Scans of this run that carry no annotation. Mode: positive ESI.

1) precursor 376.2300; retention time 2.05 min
BEGIN PEAKS
97.0421: 15
99.0240: 40
101.0856: 6
111.1075: 7
113.0534: 16
123.1399: 11
127.1052: 4
139.1584: 4
141.0958: 13
143.1113: 4
153.1381: 5
155.1994: 4
157.0341: 58
168.9907: 7
171.0583: 8
183.2174: 4
195.1779: 4
246.2318: 10
295.1775: 5
299.1842: 12
301.0730: 6
313.0882: 5
316.2419: 5
325.2437: 4
331.2930: 5
341.1107: 44
357.3577: 6
359.1986: 100
END PEAKS

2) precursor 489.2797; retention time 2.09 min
BEGIN PEAKS
255.0826: 6
269.1190: 9
285.1614: 7
297.1905: 6
301.1816: 6
345.2982: 5
357.0009: 6
359.2961: 17
369.1796: 6
384.4085: 5
391.1775: 14
401.3413: 20
412.3971: 6
415.3185: 8
425.4508: 6
427.3765: 5
429.3229: 14
431.2870: 10
432.2830: 5
443.4456: 7
445.3631: 7
447.2812: 6
453.2321: 14
454.3387: 20
471.1400: 100
472.2660: 56
477.7483: 7
480.7792: 64
END PEAKS

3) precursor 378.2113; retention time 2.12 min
BEGIN PEAKS
83.1182: 8
85.0704: 20
97.0613: 43
99.0461: 61
101.1346: 20
109.0864: 9
113.0519: 42
115.0213: 44
123.0339: 29
131.1662: 10
137.1197: 21
139.1012: 9
141.0200: 32
155.0860: 15
157.1191: 38
159.0283: 17
197.1805: 11
231.2923: 13
248.0797: 36
315.2428: 9
318.2860: 10
327.1755: 14
333.2919: 8
342.4113: 11
343.2041: 20
360.1954: 100
361.1203: 56
363.1230: 8
END PEAKS

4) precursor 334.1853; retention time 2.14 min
BEGIN PEAKS
101.0798: 38
113.0438: 19
115.1137: 24
123.1343: 9
125.0173: 7
131.1327: 6
149.1390: 9
151.1480: 5
155.1201: 4
157.1768: 14
167.1443: 20
169.1072: 42
171.1068: 29
180.1404: 7
187.1342: 8
196.1758: 4
204.0678: 10
225.1356: 5
239.2696: 5
241.0263: 4
257.2684: 9
271.2101: 9
288.3019: 5
292.2295: 5
299.2221: 8
306.2788: 4
316.1953: 60
317.1419: 100
END PEAKS

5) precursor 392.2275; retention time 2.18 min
BEGIN PEAKS
95.0653: 6
99.0336: 29
101.1256: 7
111.1287: 10
113.1365: 33
115.0892: 13
121.1302: 6
123.1673: 15
125.0035: 7
141.0995: 9
149.1275: 7
153.1758: 6
157.1854: 28
171.1100: 6
191.1149: 7
262.2347: 14
315.2193: 7
318.2717: 7
329.2527: 18
332.2885: 11
341.2858: 8
347.1842: 6
356.2985: 6
357.2079: 38
373.3588: 9
374.2685: 83
375.2150: 100
384.2340: 7
END PEAKS

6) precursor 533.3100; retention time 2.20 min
BEGIN PEAKS
249.2120: 6
327.3291: 6
343.0728: 6
345.3206: 6
351.2543: 7
359.1913: 8
361.2810: 8
363.2941: 9
403.1607: 28
413.1181: 18
419.3343: 8
434.9851: 16
439.3436: 7
445.3549: 14
456.1874: 8
457.2189: 14
459.1472: 7
473.2598: 18
475.3708: 28
487.3417: 9
489.3300: 11
497.3799: 23
498.3843: 20
514.6184: 9
515.3751: 100
516.2709: 40
521.6506: 10
524.8066: 61
END PEAKS

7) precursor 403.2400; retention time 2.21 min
BEGIN PEAKS
123.0938: 4
127.1698: 4
137.1234: 6
139.0881: 3
157.0720: 4
181.2111: 3
213.1368: 4
247.2018: 4
269.2237: 3
277.1236: 4
281.1959: 4
283.1982: 9
303.1359: 5
305.1591: 6
315.1665: 4
326.1187: 13
329.2594: 5
340.1168: 4
343.2693: 15
345.2646: 8
357.2812: 10
358.4047: 6
361.3969: 6
367.3570: 13
368.2706: 6
375.2736: 6
385.1735: 100
386.1570: 73
END PEAKS

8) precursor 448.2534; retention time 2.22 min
BEGIN PEAKS
97.0613: 18
99.0858: 15
109.0472: 15
111.1297: 10
112.9927: 19
115.1197: 17
123.1337: 16
125.1004: 9
127.1312: 8
141.0159: 18
157.1422: 17
169.0729: 36
171.1873: 6
187.0766: 15
204.2230: 14
243.1839: 10
301.0843: 10
318.2337: 42
371.2779: 12
385.1189: 11
388.2197: 7
397.1354: 12
403.2848: 8
412.2829: 9
413.3038: 33
429.4639: 12
430.3450: 36
431.2678: 100
END PEAKS

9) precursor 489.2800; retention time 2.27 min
BEGIN PEAKS
197.1022: 6
255.0648: 8
269.1582: 5
277.1946: 5
285.1933: 6
329.2357: 6
357.2542: 7
359.2786: 15
369.1740: 13
391.1394: 9
401.2739: 8
412.3809: 5
414.3443: 6
425.3687: 7
426.3392: 6
429.4283: 12
431.1870: 13
438.2361: 5
443.1992: 17
444.2081: 5
445.3192: 10
453.2541: 12
454.2945: 11
455.2295: 7
470.4182: 10
471.3648: 100
472.3899: 46
480.7791: 71
END PEAKS

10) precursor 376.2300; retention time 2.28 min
BEGIN PEAKS
97.0549: 13
109.1008: 5
111.1393: 6
112.9858: 12
115.1030: 6
123.0559: 7
125.0878: 5
137.1040: 3
141.1324: 4
153.1534: 3
157.0308: 43
169.1297: 8
171.0982: 8
215.0324: 3
229.1668: 3
246.2695: 5
271.2724: 3
299.2135: 7
301.2106: 5
307.3824: 3
313.1592: 6
316.2468: 4
325.1740: 4
331.2181: 9
341.0905: 45
357.2407: 6
358.3127: 29
359.1986: 100
END PEAKS

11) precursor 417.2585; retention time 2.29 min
BEGIN PEAKS
95.1068: 3
97.1058: 11
99.0581: 15
109.0166: 8
113.0463: 7
115.0376: 5
123.0518: 8
137.1074: 5
139.0950: 4
141.1482: 5
151.1018: 3
157.1285: 10
169.1414: 4
171.1283: 3
181.0904: 3
195.1911: 3
288.2698: 7
337.2433: 5
341.1667: 11
343.3181: 5
355.2260: 12
358.2620: 7
373.2971: 8
374.2237: 3
383.2081: 19
399.4933: 6
400.3133: 20
401.2176: 100
END PEAKS

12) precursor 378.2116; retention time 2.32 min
BEGIN PEAKS
83.0904: 10
97.1195: 50
100.9895: 35
111.1319: 14
113.1366: 33
115.0246: 49
121.1538: 8
123.1098: 35
125.1032: 7
127.1443: 10
137.1247: 14
141.1479: 30
155.1211: 11
157.1188: 50
159.1639: 9
173.1589: 7
191.2398: 19
197.2002: 9
227.1091: 8
231.2286: 14
248.2103: 37
304.2899: 7
315.1459: 13
318.2549: 10
327.2853: 10
343.1755: 29
360.2802: 100
361.2667: 59
END PEAKS

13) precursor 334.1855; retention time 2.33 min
BEGIN PEAKS
99.0983: 16
101.0493: 16
109.1323: 16
111.0836: 11
113.1215: 22
115.0936: 23
123.1409: 9
127.1542: 6
131.1085: 7
137.0475: 6
138.9059: 9
141.0873: 6
149.1361: 23
153.1316: 8
157.0143: 20
165.2112: 7
167.0788: 10
169.1052: 27
171.1159: 26
204.2495: 11
205.2443: 6
225.2092: 7
239.0789: 8
289.2306: 14
299.1823: 24
306.3725: 11
316.1392: 77
317.1989: 100
END PEAKS

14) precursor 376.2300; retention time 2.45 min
BEGIN PEAKS
97.1000: 12
99.0609: 44
101.0971: 7
109.1259: 6
111.0823: 8
113.0466: 14
115.1348: 7
123.1550: 16
125.0719: 7
127.1424: 4
141.0918: 7
153.1479: 5
157.1252: 58
169.1530: 9
171.1594: 7
183.2143: 5
185.0642: 4
215.1657: 5
229.2323: 4
241.2402: 5
299.2294: 6
301.1208: 6
316.3382: 4
325.2643: 6
341.2337: 38
357.3195: 8
358.3258: 33
359.2101: 100
END PEAKS

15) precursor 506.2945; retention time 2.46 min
BEGIN PEAKS
99.1332: 13
109.0827: 10
111.1073: 14
113.0910: 15
115.0808: 12
123.0781: 27
125.0949: 14
127.0156: 9
137.1067: 11
139.1809: 9
141.0471: 13
156.9962: 29
169.0840: 19
262.1278: 9
333.1416: 11
375.2635: 11
376.2445: 40
431.3480: 16
439.2213: 27
443.4443: 16
445.3649: 9
446.3196: 10
455.3549: 17
461.3321: 10
471.0805: 59
487.4052: 39
488.3947: 82
489.2731: 100
END PEAKS

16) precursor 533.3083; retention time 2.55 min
BEGIN PEAKS
229.0734: 10
271.1397: 10
303.2518: 10
343.2507: 19
345.2268: 9
360.2076: 11
363.1742: 9
375.1443: 11
401.2980: 16
402.3972: 9
403.2955: 48
419.2786: 12
433.1563: 11
445.3324: 14
451.0520: 12
457.2820: 14
459.3720: 13
471.3334: 14
473.1753: 50
475.2256: 33
487.4578: 13
489.2529: 15
497.1864: 11
498.3005: 27
514.5784: 24
515.3902: 100
516.2789: 54
524.9427: 74
END PEAKS

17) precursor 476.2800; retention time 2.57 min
BEGIN PEAKS
113.1252: 3
157.1168: 2
346.2014: 3
441.2360: 5
457.5198: 2
458.4607: 11
459.2997: 100
END PEAKS

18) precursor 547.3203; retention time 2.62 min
BEGIN PEAKS
237.2024: 12
285.2369: 10
311.3431: 37
341.2999: 12
353.1917: 18
359.2150: 13
389.3188: 14
403.3869: 10
415.0077: 16
417.2490: 75
433.2650: 13
447.2502: 13
449.1081: 16
459.3044: 22
465.2072: 10
471.1987: 10
473.3074: 14
485.4835: 10
487.2791: 48
489.3753: 34
501.3554: 19
503.3375: 18
511.5443: 13
512.3883: 25
515.3900: 12
528.6879: 22
529.3635: 100
530.3674: 60
END PEAKS

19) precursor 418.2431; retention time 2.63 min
BEGIN PEAKS
175.1222: 9
195.2212: 6
197.1022: 6
207.2582: 7
235.2255: 5
261.0667: 5
273.2148: 6
275.1303: 10
288.2991: 7
289.1767: 12
293.1521: 5
303.2607: 7
305.2647: 9
317.0922: 8
319.2748: 9
331.2957: 16
337.1991: 10
345.3267: 5
347.0057: 6
355.2456: 7
359.1535: 25
361.1467: 25
363.2778: 10
373.2965: 14
383.3312: 13
384.2989: 10
401.2477: 100
402.2925: 43
END PEAKS

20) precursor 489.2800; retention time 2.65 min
BEGIN PEAKS
123.1493: 6
233.1701: 6
255.2199: 6
283.2097: 6
289.1663: 6
325.2841: 6
327.1975: 7
335.2927: 7
357.2523: 6
359.2397: 22
375.2621: 15
385.2949: 7
389.3293: 8
391.0379: 6
401.2569: 12
407.2018: 17
412.2453: 10
415.1561: 8
427.5135: 7
429.2544: 37
431.3742: 9
443.4142: 6
445.3894: 9
454.2586: 13
470.7939: 9
471.4499: 64
472.3657: 55
480.9381: 100
END PEAKS

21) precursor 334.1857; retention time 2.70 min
BEGIN PEAKS
111.0902: 18
113.0869: 28
115.1431: 27
123.0739: 19
149.1741: 11
157.1835: 25
167.0793: 10
169.1130: 15
171.1804: 26
187.0689: 8
201.2040: 7
204.0542: 13
215.2059: 8
219.2766: 8
229.1382: 12
234.1410: 17
246.2321: 10
252.1054: 9
267.2481: 11
271.2163: 14
274.2317: 31
276.3240: 13
289.2679: 7
290.1201: 10
299.1494: 19
306.3385: 10
316.2796: 77
317.1638: 100
END PEAKS

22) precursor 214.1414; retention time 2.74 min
BEGIN PEAKS
88.1046: 3
96.0518: 5
98.0885: 5
100.1252: 2
115.0372: 6
123.0959: 12
140.0857: 8
153.1753: 17
154.1639: 8
155.1416: 5
156.0827: 13
167.1884: 8
168.1771: 11
170.1238: 11
170.8698: 9
172.1574: 15
183.2043: 2
193.9728: 5
196.0926: 70
197.1801: 100
END PEAKS

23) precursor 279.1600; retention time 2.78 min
BEGIN PEAKS
109.1392: 6
121.0505: 4
123.1161: 10
135.1653: 4
137.1348: 4
149.0606: 18
151.1722: 4
165.1466: 6
175.1048: 4
177.1301: 6
179.1300: 8
183.1766: 5
191.0945: 13
197.1722: 4
201.1539: 3
205.0257: 84
209.1980: 4
217.1851: 6
219.1145: 19
221.1869: 21
223.0735: 4
233.1055: 19
235.0023: 6
237.0960: 7
243.2071: 17
251.2102: 3
261.1448: 100
262.2022: 4
END PEAKS

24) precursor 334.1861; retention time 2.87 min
BEGIN PEAKS
101.0493: 15
109.1155: 12
113.1023: 8
115.1409: 21
131.1330: 8
141.0885: 8
143.1590: 5
149.1604: 10
157.1010: 16
167.1084: 9
169.1267: 16
171.2206: 29
175.8821: 4
181.1507: 5
187.1140: 7
229.0748: 6
241.2683: 4
259.1796: 5
267.1952: 6
271.2469: 6
273.1969: 6
274.2035: 13
288.1925: 6
290.2153: 6
298.2695: 8
299.2555: 26
316.2458: 70
317.2253: 100
END PEAKS

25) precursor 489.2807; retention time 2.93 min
BEGIN PEAKS
245.2520: 7
271.3134: 8
272.9392: 7
283.1690: 7
299.2127: 9
321.3273: 8
329.2694: 9
347.3099: 7
359.2978: 17
369.0627: 8
377.3391: 8
389.3015: 14
391.1171: 19
401.2972: 17
407.2531: 10
412.3661: 9
415.2656: 10
426.3385: 8
427.2162: 11
429.2901: 23
431.3351: 14
443.3006: 9
445.1720: 8
454.2881: 14
470.6906: 17
471.3716: 100
472.3389: 55
480.8956: 68
END PEAKS

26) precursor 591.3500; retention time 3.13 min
BEGIN PEAKS
181.0635: 4
197.1099: 4
270.9893: 6
273.3288: 4
347.2928: 5
401.2583: 7
403.2398: 6
421.1004: 4
459.2307: 5
461.3606: 25
462.8968: 5
471.1865: 16
477.3369: 5
487.3777: 4
493.1726: 100
497.3159: 5
503.4157: 6
517.4444: 4
529.3337: 5
531.4861: 12
533.2728: 14
545.4765: 6
547.2060: 4
555.3240: 7
556.3417: 9
559.4453: 5
573.2649: 62
574.3975: 21
END PEAKS

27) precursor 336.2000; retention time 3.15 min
BEGIN PEAKS
101.0981: 7
110.0446: 4
115.1128: 3
123.0014: 10
124.9654: 3
137.0646: 5
163.1956: 3
165.1595: 3
169.1432: 3
181.1467: 3
191.0220: 3
192.1848: 3
206.2623: 11
218.2742: 4
222.2843: 10
248.2191: 14
252.1695: 3
259.2240: 3
276.3059: 8
277.2466: 4
278.2527: 11
285.2325: 7
290.2446: 7
292.1339: 5
300.2466: 17
301.1722: 5
318.1581: 100
319.2198: 43
END PEAKS

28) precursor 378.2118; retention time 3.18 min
BEGIN PEAKS
93.1152: 11
97.0500: 61
99.1232: 96
101.1273: 56
109.1078: 20
111.1158: 84
113.1306: 74
115.0463: 85
121.1259: 17
123.0800: 69
129.1376: 11
142.1547: 23
153.1895: 13
157.1902: 72
159.1346: 24
169.1860: 22
205.1555: 10
215.2297: 11
231.1171: 23
248.2660: 61
266.2007: 12
287.2691: 15
311.3471: 17
316.2296: 13
342.2393: 11
343.3956: 33
360.2982: 100
361.2654: 86
END PEAKS

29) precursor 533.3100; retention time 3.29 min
BEGIN PEAKS
123.1294: 9
137.0092: 9
253.0293: 8
255.0763: 11
273.1728: 9
329.2548: 11
333.1297: 7
343.2558: 10
403.2390: 51
413.2431: 21
419.1916: 10
435.0457: 25
445.3511: 18
456.3089: 9
457.2672: 10
459.3411: 16
470.5057: 8
473.2539: 42
475.3331: 28
487.3417: 10
489.3878: 22
497.2812: 11
498.3134: 27
514.2168: 11
515.3168: 100
516.2434: 55
521.7927: 12
524.8577: 81
END PEAKS

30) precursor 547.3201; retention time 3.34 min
BEGIN PEAKS
123.1412: 6
169.1325: 10
237.2140: 10
269.2241: 9
311.3838: 20
313.2668: 7
341.2329: 8
343.2176: 7
357.2070: 9
361.2755: 8
387.1508: 7
415.1994: 8
417.2493: 44
427.1544: 12
433.3400: 7
443.4633: 8
449.1642: 16
459.2726: 14
471.2535: 7
473.3360: 10
487.1696: 25
489.3015: 17
501.2987: 13
503.3578: 9
511.3505: 16
512.2736: 25
529.2609: 100
530.3275: 59
END PEAKS

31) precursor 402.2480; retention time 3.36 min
BEGIN PEAKS
123.1588: 8
137.0826: 7
139.0454: 6
195.2173: 5
211.0381: 5
255.2144: 12
271.1104: 5
279.2393: 5
283.2731: 7
293.1972: 6
304.9407: 11
315.1080: 7
325.9679: 10
329.1851: 14
339.3640: 6
341.2368: 6
343.0952: 18
344.1983: 5
345.2271: 12
347.1841: 13
352.3765: 5
357.2450: 13
361.2374: 9
367.2302: 18
368.3027: 10
375.3231: 7
385.1705: 100
386.2018: 68
END PEAKS

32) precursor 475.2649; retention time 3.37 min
BEGIN PEAKS
99.0749: 6
109.0108: 3
111.0505: 5
113.0241: 11
115.0488: 3
123.1320: 9
137.0447: 5
139.1526: 4
141.0628: 5
153.0813: 3
155.0503: 3
157.0955: 9
181.1264: 5
214.8988: 3
232.1766: 3
329.0792: 5
346.2346: 17
399.1389: 9
401.2301: 5
409.4433: 3
413.2134: 5
415.2573: 3
416.3951: 5
425.3289: 4
441.2836: 22
457.4388: 9
458.4424: 16
459.2936: 100
END PEAKS

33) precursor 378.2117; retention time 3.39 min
BEGIN PEAKS
79.1124: 9
99.0789: 84
111.1307: 27
113.0869: 49
115.0360: 86
121.1190: 20
125.0930: 15
131.1361: 11
137.0544: 27
139.0578: 17
141.1613: 44
151.1022: 10
157.0365: 53
159.0824: 10
169.1386: 12
195.0658: 10
206.2279: 9
222.2498: 10
231.2875: 15
247.9187: 49
311.2327: 18
320.2940: 14
336.3421: 11
343.2657: 25
359.2281: 11
360.2215: 96
361.2054: 100
363.3817: 9
END PEAKS

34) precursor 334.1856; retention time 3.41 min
BEGIN PEAKS
111.1054: 10
115.1403: 21
127.0878: 9
131.0247: 6
141.0721: 8
143.1297: 6
149.0695: 6
155.1456: 5
157.1569: 12
167.2042: 21
169.0813: 28
171.1061: 24
180.1385: 4
187.1345: 7
194.1620: 5
204.2275: 5
229.1314: 5
239.1004: 4
241.2471: 4
246.2559: 4
257.3184: 4
274.1773: 10
275.9982: 4
288.2592: 10
289.2483: 9
299.2332: 15
316.1823: 39
317.1821: 100
END PEAKS

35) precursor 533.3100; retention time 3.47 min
BEGIN PEAKS
123.1292: 9
197.0947: 7
253.2247: 7
255.1418: 8
277.1709: 7
301.0722: 7
343.2220: 12
360.1944: 7
363.2650: 6
385.2803: 8
401.4257: 8
403.2140: 26
413.2554: 9
433.3383: 7
435.1818: 12
445.2916: 13
456.3567: 7
457.3711: 19
459.3434: 9
473.1975: 32
475.3423: 21
487.4767: 9
489.3969: 9
497.3320: 12
498.3847: 29
515.3135: 100
516.3828: 58
524.8019: 63
END PEAKS

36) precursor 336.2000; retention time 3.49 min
BEGIN PEAKS
97.1360: 11
99.0212: 7
113.0948: 5
115.1185: 8
123.0253: 11
124.9960: 4
131.1541: 9
157.1558: 4
162.2056: 6
164.0461: 10
169.1994: 4
204.1371: 6
206.2387: 5
218.2012: 5
222.2160: 8
248.2063: 7
254.1910: 6
258.3088: 5
273.1271: 4
274.2979: 5
276.2929: 9
277.1613: 5
278.2389: 7
291.2889: 5
300.3245: 17
301.1795: 7
318.2448: 100
319.2391: 32
END PEAKS

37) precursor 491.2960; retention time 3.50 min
BEGIN PEAKS
111.0779: 17
113.1030: 28
115.0829: 19
123.1462: 27
125.0978: 13
131.1247: 9
137.1493: 10
141.1315: 10
152.9958: 11
157.1130: 25
169.1581: 8
171.0671: 9
181.2221: 8
248.2220: 13
362.1844: 65
403.4805: 8
404.3526: 13
415.3288: 10
417.2368: 9
425.4059: 17
432.1754: 37
434.2724: 9
441.0835: 9
456.4038: 14
457.2886: 42
473.4389: 35
474.3694: 100
475.2406: 95
END PEAKS

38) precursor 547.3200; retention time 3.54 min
BEGIN PEAKS
237.1343: 9
255.0694: 6
269.2051: 7
291.1949: 7
311.3050: 16
343.2286: 6
357.3248: 7
375.1639: 7
387.1424: 7
417.2583: 41
427.2866: 14
447.2404: 10
449.1352: 19
459.2387: 13
470.4648: 6
471.2791: 7
473.2136: 7
487.1248: 22
489.2607: 21
496.3631: 7
501.2449: 7
503.3393: 7
511.2358: 14
512.2805: 18
515.3749: 6
529.2499: 100
530.3027: 49
538.6801: 9
END PEAKS

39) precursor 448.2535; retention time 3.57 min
BEGIN PEAKS
97.0178: 13
99.0826: 20
101.0880: 9
109.0861: 15
111.0425: 9
113.1074: 16
115.1071: 19
123.1185: 18
125.0673: 7
137.1104: 8
141.0263: 16
153.0726: 7
157.1093: 12
169.0074: 29
171.1978: 6
187.0230: 11
204.1310: 13
225.0307: 6
243.1394: 7
318.1184: 43
371.2039: 14
381.2873: 10
385.2883: 11
397.2580: 9
413.2325: 27
429.3052: 12
430.2874: 40
431.1851: 100
END PEAKS

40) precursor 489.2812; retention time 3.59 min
BEGIN PEAKS
123.0136: 8
181.0860: 8
251.2495: 7
253.1902: 9
255.2374: 8
283.2304: 11
341.1965: 7
357.2124: 8
359.2901: 19
369.2460: 17
389.1829: 7
391.1598: 14
401.2037: 11
412.2444: 8
414.1878: 10
415.2572: 13
427.4741: 9
429.3374: 24
431.2540: 17
443.3888: 10
444.9106: 20
453.3373: 20
454.3106: 22
455.3855: 7
470.6886: 29
471.3432: 100
472.2859: 86
480.7810: 68
END PEAKS

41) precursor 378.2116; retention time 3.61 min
BEGIN PEAKS
85.1179: 10
93.1211: 11
99.0384: 61
101.1314: 26
111.0501: 39
113.0880: 42
115.0613: 38
123.1628: 25
125.1115: 9
137.1728: 10
139.1053: 8
142.1717: 17
157.1010: 65
159.0171: 22
167.1143: 10
181.1121: 8
191.1926: 11
201.1139: 15
231.2177: 12
248.1591: 64
256.7679: 8
274.9887: 8
316.2866: 8
318.2110: 16
343.1352: 30
360.2572: 100
361.1689: 93
363.2969: 13
END PEAKS

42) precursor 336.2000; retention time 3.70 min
BEGIN PEAKS
95.1272: 6
97.1009: 9
99.1299: 4
101.1230: 13
109.1065: 7
111.1417: 3
113.1545: 4
115.0276: 7
123.0600: 8
137.0578: 4
155.1624: 3
164.1912: 6
198.1611: 3
206.2095: 3
218.0208: 6
222.1407: 10
236.1822: 5
248.3070: 4
272.3083: 3
276.1793: 7
278.0892: 8
290.3364: 4
291.1640: 4
300.1957: 12
301.1112: 6
308.2726: 6
318.2714: 100
319.1779: 24
END PEAKS

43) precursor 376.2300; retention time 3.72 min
BEGIN PEAKS
97.1001: 11
99.0600: 35
101.0958: 4
109.0518: 4
111.0701: 7
113.0125: 12
115.0952: 6
123.1531: 10
125.0826: 5
127.1302: 6
141.1618: 5
155.1060: 4
157.0248: 51
169.0352: 10
171.1610: 4
229.1854: 5
246.2078: 4
299.2169: 9
301.2261: 4
313.1409: 6
316.1214: 3
325.2973: 4
331.3159: 4
340.3295: 6
341.2027: 35
357.3387: 8
358.3196: 28
359.1671: 100
END PEAKS

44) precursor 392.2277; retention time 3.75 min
BEGIN PEAKS
99.0180: 33
101.1200: 10
111.1488: 10
113.1058: 27
115.0985: 13
123.1439: 15
125.0644: 10
127.0935: 6
137.1087: 6
141.1489: 7
149.0584: 12
157.1235: 20
167.1349: 13
169.0599: 8
227.1642: 8
262.2036: 8
280.2324: 8
315.2001: 6
329.2890: 11
332.1556: 18
334.3259: 7
341.2747: 13
350.1053: 7
356.3286: 12
357.2631: 27
373.3635: 17
374.2411: 78
375.1781: 100
END PEAKS

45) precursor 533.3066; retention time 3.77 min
BEGIN PEAKS
315.2986: 7
327.2493: 12
343.1375: 20
347.2266: 11
361.3166: 8
375.2306: 8
401.2127: 12
403.2680: 49
405.2687: 11
413.2724: 12
419.0754: 8
433.2455: 12
435.1735: 12
445.1987: 20
457.3076: 15
459.3690: 14
471.3377: 11
473.2375: 48
475.2662: 31
477.2932: 10
487.4440: 8
489.3745: 10
497.2791: 12
498.3492: 25
514.5267: 23
515.3157: 100
516.2908: 65
524.7805: 90
END PEAKS

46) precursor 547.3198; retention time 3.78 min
BEGIN PEAKS
123.0681: 9
237.2021: 10
269.1921: 10
311.2691: 34
329.2881: 8
341.1451: 14
373.2414: 11
415.3175: 11
417.2692: 56
427.2403: 28
431.2079: 10
449.1596: 23
459.2520: 17
470.3721: 10
471.2729: 16
473.2720: 19
484.4124: 9
485.4623: 8
487.4142: 30
489.2911: 23
502.4880: 16
503.3521: 15
511.4314: 18
512.3740: 34
515.3835: 15
528.6403: 25
529.4004: 100
530.2929: 68
END PEAKS

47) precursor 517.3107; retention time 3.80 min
BEGIN PEAKS
123.0818: 12
195.1909: 9
211.1648: 9
239.2284: 10
255.1436: 15
269.1248: 9
271.1524: 9
300.2732: 14
311.3885: 10
313.2218: 12
327.2549: 11
343.2081: 11
375.3295: 9
385.2937: 14
387.2660: 43
397.2137: 26
419.0772: 26
429.2989: 16
440.3487: 9
441.3728: 15
443.3951: 16
457.3806: 25
459.2902: 19
473.3801: 18
481.4516: 12
482.3129: 16
499.3009: 100
500.2953: 70
END PEAKS

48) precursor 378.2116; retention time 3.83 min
BEGIN PEAKS
83.0747: 8
95.0474: 10
99.1055: 39
101.0298: 19
109.1129: 11
111.1258: 24
113.0287: 35
123.0543: 32
141.0457: 24
142.0937: 12
157.0658: 27
171.2185: 14
219.2729: 7
227.1964: 7
231.2027: 11
248.1937: 40
264.2196: 7
301.2070: 15
311.2513: 8
318.2446: 7
320.2515: 9
325.2266: 8
327.3041: 9
342.1544: 8
343.1847: 13
359.2958: 8
360.3093: 100
361.2760: 60
END PEAKS

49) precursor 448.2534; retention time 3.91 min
BEGIN PEAKS
97.0293: 12
99.1216: 13
101.0793: 8
111.0887: 7
113.0921: 26
115.1346: 20
123.0487: 14
125.1615: 6
137.1190: 7
141.1208: 11
157.0475: 15
169.0809: 23
186.9831: 7
204.0938: 11
227.1784: 5
301.1873: 11
318.2714: 31
371.2604: 9
381.3273: 5
385.2223: 7
390.2789: 5
395.1329: 5
403.2494: 5
412.3354: 5
413.2593: 23
429.3114: 6
430.3893: 26
431.2065: 100
END PEAKS

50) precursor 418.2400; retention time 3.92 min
BEGIN PEAKS
97.1122: 8
99.0182: 13
101.1257: 4
109.1239: 3
111.1148: 6
113.1081: 10
123.1048: 8
137.1605: 5
139.0475: 3
149.1380: 3
153.0959: 6
157.0868: 12
169.1282: 5
215.1946: 5
227.2120: 4
288.2105: 6
323.2740: 3
341.1714: 11
343.2412: 6
355.3199: 6
358.2738: 7
367.3093: 3
372.4258: 5
373.3518: 7
382.0865: 3
383.2415: 25
400.3213: 33
401.2216: 100
END PEAKS

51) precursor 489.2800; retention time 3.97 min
BEGIN PEAKS
123.0641: 8
211.0994: 6
223.1678: 6
255.1308: 7
271.3151: 5
281.3493: 8
283.2043: 8
297.2868: 6
319.1638: 6
357.2148: 9
359.2791: 12
369.2363: 7
377.2500: 5
389.2079: 7
391.2747: 8
401.3077: 12
413.3389: 6
429.1726: 19
431.2321: 12
433.2574: 9
445.2815: 6
453.2710: 12
454.3725: 16
457.2878: 8
470.3870: 11
471.3200: 100
472.3475: 48
480.8699: 44
END PEAKS

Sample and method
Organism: Homo sapiens
Acquired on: LTQ Orbitrap Velos
Time: 0 h
Material: hepatocarcinoma cell line cells
Treatment: mock infection (no virus)
Extract: chloroform/methanol lipid phase (MPLEx)
Method: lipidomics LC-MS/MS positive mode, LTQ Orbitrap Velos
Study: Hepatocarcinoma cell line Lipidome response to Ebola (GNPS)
